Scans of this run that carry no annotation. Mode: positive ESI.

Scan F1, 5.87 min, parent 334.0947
m/z 77.0380, 30 | 105.0323, 740 | 106.0355, 28 | 147.9823, 20 | 149.0584, 999 | 150.0620, 123 | 160.9893, 533 | 161.9910, 34 | 178.9997, 268 | 180.0019, 32 | 197.0118, 95 | 205.0126, 24 | 215.0204, 30 | 249.0428, 57 | 267.0522, 45 | 327.0552, 39.

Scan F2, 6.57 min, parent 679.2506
m/z 337.1043, 366 | 338.1052, 82 | 365.1346, 999 | 366.1382, 270 | 367.1423, 25.

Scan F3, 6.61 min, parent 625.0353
m/z 393.9688, 26 | 455.9861, 22 | 475.9917, 25 | 477.9894, 47 | 540.0068, 107 | 558.0149, 45 | 622.0291, 999 | 623.0317, 181 | 625.0332, 21.

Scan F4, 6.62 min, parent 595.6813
m/z 121.0654, 67 | 365.1322, 200 | 593.6835, 102 | 594.0092, 78 | 595.6805, 999.

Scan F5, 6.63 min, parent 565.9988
m/z 89.0594, 80 | 365.1282, 51 | 565.9960, 999.

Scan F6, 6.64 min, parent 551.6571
m/z 89.0578, 94 | 247.2039, 66 | 549.3163, 92 | 549.6395, 99 | 549.9866, 105 | 551.6547, 999.

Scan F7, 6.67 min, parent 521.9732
m/z 165.0888, 81 | 177.1069, 84 | 343.2182, 83 | 519.9634, 219 | 520.3143, 128 | 521.9664, 999.

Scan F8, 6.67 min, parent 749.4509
m/z 133.0832, 37 | 166.0902, 23 | 247.2036, 12 | 746.4288, 13 | 746.9245, 14 | 746.9724, 14 | 749.4474, 999.

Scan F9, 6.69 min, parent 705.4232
m/z 89.0581, 20 | 124.0811, 23 | 133.0841, 25 | 291.2307, 18 | 365.1360, 15 | 407.1978, 15 | 485.2627, 11 | 662.3662, 15 | 662.8757, 15 | 702.4140, 16 | 705.4211, 999.

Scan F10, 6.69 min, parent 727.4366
m/z 89.0604, 18 | 133.0847, 22 | 177.1105, 31 | 184.0706, 12 | 727.4347, 999.

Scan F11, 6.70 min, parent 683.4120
m/z 80.0533, 11 | 133.0830, 25 | 175.0913, 11 | 177.1078, 18 | 680.4062, 19 | 683.4081, 999.

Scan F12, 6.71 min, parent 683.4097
m/z 133.0842, 35 | 146.0957, 10 | 227.1239, 11 | 291.2302, 10 | 617.3710, 12 | 680.4069, 16 | 680.8972, 11 | 683.4084, 999.

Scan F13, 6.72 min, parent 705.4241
m/z 705.4214, 999.

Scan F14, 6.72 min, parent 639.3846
m/z 89.0589, 18 | 133.0829, 24 | 247.2028, 11 | 636.3724, 35 | 636.8838, 12 | 639.3815, 999.

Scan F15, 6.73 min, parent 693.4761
m/z 89.0587, 30 | 661.3971, 40 | 661.8937, 46 | 662.3954, 28 | 690.3973, 48 | 690.9011, 38 | 693.4754, 999.

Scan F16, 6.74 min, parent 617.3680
m/z 289.9427, 56 | 290.9258, 39 | 331.9554, 47 | 337.1061, 121 | 338.1055, 40 | 351.9575, 40 | 373.9619, 42 | 391.9747, 38 | 393.9689, 201 | 413.9791, 57 | 415.9733, 87 | 455.9869, 140 | 475.9921, 166 | 477.9879, 223 | 540.0060, 547 | 558.0189, 187 | 614.3563, 41 | 617.3694, 999.

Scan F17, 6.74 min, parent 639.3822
m/z 177.1080, 27 | 329.1637, 28 | 365.1315, 38 | 639.3812, 999.

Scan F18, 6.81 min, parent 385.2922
m/z 207.0339, 75 | 225.0415, 102 | 385.2911, 999.

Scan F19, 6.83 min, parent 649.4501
m/z 337.1068, 138 | 649.4485, 999.

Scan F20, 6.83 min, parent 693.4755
m/z 337.1083, 77 | 690.9164, 43 | 693.4766, 999.

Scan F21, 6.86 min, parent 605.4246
m/z 365.1371, 29 | 605.4236, 999.

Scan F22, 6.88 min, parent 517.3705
m/z 517.3706, 999.

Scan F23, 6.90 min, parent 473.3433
m/z 473.3444, 999.

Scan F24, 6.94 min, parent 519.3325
m/z 386.1699, 50 | 517.3698, 512 | 519.3304, 999.

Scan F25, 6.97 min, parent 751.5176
m/z 751.3444, 10 | 751.5186, 999.

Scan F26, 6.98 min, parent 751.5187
m/z 748.4210, 7 | 751.5192, 999.

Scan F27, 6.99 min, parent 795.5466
m/z 795.4019, 17 | 795.5452, 999.

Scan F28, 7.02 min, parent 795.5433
m/z 795.3671, 9 | 795.5455, 999.

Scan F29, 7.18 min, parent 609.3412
m/z 609.2598, 13 | 609.3405, 999.

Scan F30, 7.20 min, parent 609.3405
m/z 607.3253, 238 | 609.3400, 999.

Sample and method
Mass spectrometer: maXis
Run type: blank
Method: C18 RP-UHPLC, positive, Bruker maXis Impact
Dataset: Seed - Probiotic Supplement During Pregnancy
